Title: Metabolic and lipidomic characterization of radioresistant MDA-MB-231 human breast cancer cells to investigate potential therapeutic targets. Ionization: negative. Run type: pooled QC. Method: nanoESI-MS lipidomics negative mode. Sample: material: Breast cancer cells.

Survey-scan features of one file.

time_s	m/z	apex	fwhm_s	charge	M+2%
21	785.8	1.1e4	1	-	-
21	580.3	4.3e3	1	-	-
21	613.7	3.8e3	9	-	-
21	552.2	3.7e3	3	-	-
21	614.5	3.1e3	6	-	-
21	861.7	3.1e3	6	-	-
21	591.3	3.0e3	4	-	-
21	784.4	3.0e3	2	-	-
21	596.9	2.9e3	6	-	-
22	587.1	7.7e3	2	1	-
22	887.6	5.6e3	3	-	-
22	561.6	5.4e3	2	-	-
22	818.5	5.1e3	3	-	-
22	578.3	4.6e3	3	-	-
22	606.4	3.4e3	1	-	-
22	774.6	3.0e3	7	-	-
22	1039.6	2.8e3	5	-	-
22	582.4	4.8e3	3	-	-
22	790.5	4.4e3	3	1	-
22	587.6	4.0e3	4	-	-
22	600.2	3.0e3	2	-	-
33	584.3	3.6e3	2	-	-
33	585.0	4.9e3	2	1	-
33	585.4	4.5e3	2	1	-
33	786.4	4.1e3	2	1	27
33	785.6	3.5e3	2	1	-
33	787.2	3.0e3	2	1	-
34	563.1	6.3e3	2	1	-
34	565.1	4.2e3	2	1	25
34	586.9	3.7e3	2	1	-
34	536.8	3.7e3	3	1	-
34	537.2	3.6e3	3	1	-
34	535.1	3.2e3	11	-	-
34	608.9	3.1e3	2	-	-
34	563.9	3.0e3	3	-	-
34	559.0	3.0e3	2	1	-
34	594.2	2.9e3	3	1	-
34	584.5	5.0e3	1	1	-
34	565.4	4.4e3	1	1	-
36	562.7	3.3e3	1	1	-
36	584.7	3.3e3	2	1	-
36	562.9	3.5e3	2	1	-
43	563.0	4.9e3	6	-	-
43	585.1	4.0e3	4	1	-
43	536.9	3.9e3	5	1	-
43	564.0	3.0e3	5	-	-
43	564.9	2.9e3	4	-	-
46	584.8	4.1e3	7	-	-
46	584.5	3.7e3	7	-	-
46	537.1	3.2e3	1	1	-
46	535.2	2.9e3	1	-	-
46	564.0	2.9e3	1	-	-
46	786.1	5.8e3	1	1	23
46	563.0	4.9e3	1	-	-
46	585.1	4.2e3	1	1	-
46	787.9	3.6e3	1	1	23
46	786.8	3.3e3	1	-	-
46	760.1	3.2e3	1	1	25
46	564.2	3.1e3	2	-	-
46	788.5	2.9e3	1	1	-
48	718.5	2.9e3	2	1	-
63	562.8	8.1e3	1	1	19
63	786.1	7.1e3	1	1	-
63	584.6	6.5e3	1	1	11
63	584.9	6.3e3	1	1	-
63	537.1	5.8e3	0	1	-
63	536.7	5.0e3	1	1	-
63	565.1	4.9e3	1	1	-
63	787.6	4.6e3	1	1	22
63	564.2	4.6e3	1	1	28
63	786.8	4.5e3	1	1	-
63	788.2	4.3e3	1	1	24
63	788.5	4.1e3	2	1	23
63	807.6	3.9e3	1	1	-
63	562.4	3.9e3	1	1	-
63	759.8	3.9e3	1	1	-
63	760.2	3.7e3	1	1	23
63	808.3	3.7e3	1	1	-
63	785.2	3.7e3	1	1	-
63	561.1	3.6e3	1	1	-
63	584.3	3.5e3	1	-	-
63	885.6	3.4e3	1	1	-
63	584.0	3.3e3	1	-	-
63	586.6	3.3e3	1	1	-
63	534.9	3.3e3	1	1	-
63	535.9	3.3e3	1	-	-
63	611.1	3.2e3	1	1	16
63	585.4	3.2e3	1	1	-
63	535.2	3.1e3	1	1	-
63	536.5	3.0e3	1	-	-
63	807.2	3.0e3	1	-	-
63	586.9	3.0e3	1	1	-
63	807.9	2.9e3	1	1	-
63	558.7	2.9e3	1	1	-
63	608.9	2.9e3	1	1	-
63	784.8	2.9e3	1	-	-
63	587.2	2.9e3	1	-	-
63	785.8	3.2e3	1	-	-
68	786.0	5.0e3	5	1	30
68	760.2	3.5e3	3	-	-
68	787.5	3.3e3	5	1	30
68	786.7	3.2e3	5	1	-
68	788.3	3.2e3	2	1	-
68	807.9	3.0e3	2	1	-
68	808.3	2.9e3	5	1	30
72	537.4	3.4e3	5	-	-
86	537.4	7.1e3	9	-	-
86	788.3	3.6e3	10	-	-
91	563.5	1.0e4	5	-	-
91	564.0	4.8e3	5	-	-
91	609.4	4.3e3	5	-	-
91	610.6	4.0e3	5	-	-
91	612.1	3.6e3	5	-	-
91	539.4	3.2e3	4	-	-
91	538.4	3.1e3	10	-	-
91	616.4	3.0e3	5	-	-
91	596.3	3.0e3	5	-	-
93	583.2	3.1e3	4	-	-
93	586.9	3.0e3	4	1	-
93	785.6	2.8e3	1	-	-
94	585.2	7.1e3	4	1	-
94	587.3	3.8e3	4	1	26
99	584.7	4.6e3	3	-	-
99	786.2	4.1e3	2	-	-
99	594.2	3.3e3	6	-	-
99	564.0	2.9e3	2	-	-
99	786.9	2.8e3	5	1	-
104	585.6	1.5e4	2	1	-
104	786.4	1.2e4	6	1	-
104	565.7	9.7e3	6	1	23
104	587.5	8.8e3	6	1	-
104	564.9	8.4e3	6	-	-
104	609.6	6.8e3	2	-	-
104	807.9	6.7e3	6	1	-
104	788.7	6.6e3	6	1	-
104	583.7	6.6e3	6	-	-
104	760.6	6.3e3	6	1	-
104	607.5	6.3e3	4	-	-
104	559.7	6.2e3	6	1	-
104	561.8	6.1e3	6	-	-
104	535.7	6.0e3	2	-	-
104	611.5	5.9e3	6	-	-
104	616.5	5.5e3	6	1	-
104	808.6	5.4e3	6	1	-
104	536.3	5.2e3	6	-	-
104	562.5	5.1e3	4	-	-
104	562.8	5.1e3	2	-	-
104	610.3	5.1e3	6	-	-
104	610.6	4.9e3	6	-	-
104	608.7	4.8e3	10	-	-
104	609.0	4.7e3	7	-	-
104	608.3	4.7e3	6	-	-
104	537.0	4.6e3	8	-	-
104	613.7	4.4e3	9	1	-
104	612.5	4.3e3	10	-	-
104	538.9	4.2e3	6	-	-
104	885.8	4.1e3	7	1	-
104	595.7	4.0e3	6	-	-
104	758.5	3.7e3	6	-	-
104	578.7	3.7e3	4	1	-
104	809.3	3.6e3	6	-	-
104	613.2	3.6e3	7	-	-
104	509.9	3.6e3	6	1	-
104	809.5	3.6e3	6	1	-
104	631.3	3.5e3	6	-	-
104	538.5	3.5e3	4	-	-
104	557.6	3.4e3	6	-	-
104	596.7	3.4e3	6	1	-
104	631.7	3.1e3	6	-	-
104	633.3	3.1e3	6	-	-
104	614.5	3.0e3	6	1	-
104	568.9	3.0e3	6	1	-
104	784.7	3.0e3	6	-	-
104	592.7	2.9e3	6	-	-
104	759.6	2.9e3	6	-	-
104	760.1	2.9e3	9	-	-
104	784.2	2.9e3	6	-	-
104	832.4	2.8e3	6	1	-
108	563.1	6.4e3	11	-	-
108	584.9	6.7e3	5	1	-
114	563.3	1.4e4	3	1	-
114	585.2	1.3e4	3	1	-
114	537.4	8.5e3	3	-	-
114	565.2	7.6e3	3	-	-
114	587.2	7.3e3	3	-	-
114	583.1	5.0e3	3	-	-
114	562.2	4.9e3	3	-	-
114	566.3	4.8e3	3	-	-
114	611.3	4.6e3	2	-	-
114	561.2	4.5e3	3	-	-
114	536.4	3.6e3	3	-	-
114	610.7	3.6e3	2	-	-
114	612.0	3.1e3	5	-	-
116	562.5	4.3e3	4	-	-
116	607.0	4.1e3	3	-	-
116	559.0	3.9e3	3	-	-
116	611.1	3.6e3	3	-	-
116	608.0	3.3e3	5	-	-
116	568.3	2.9e3	3	1	-
116	585.4	1.6e4	2	1	-
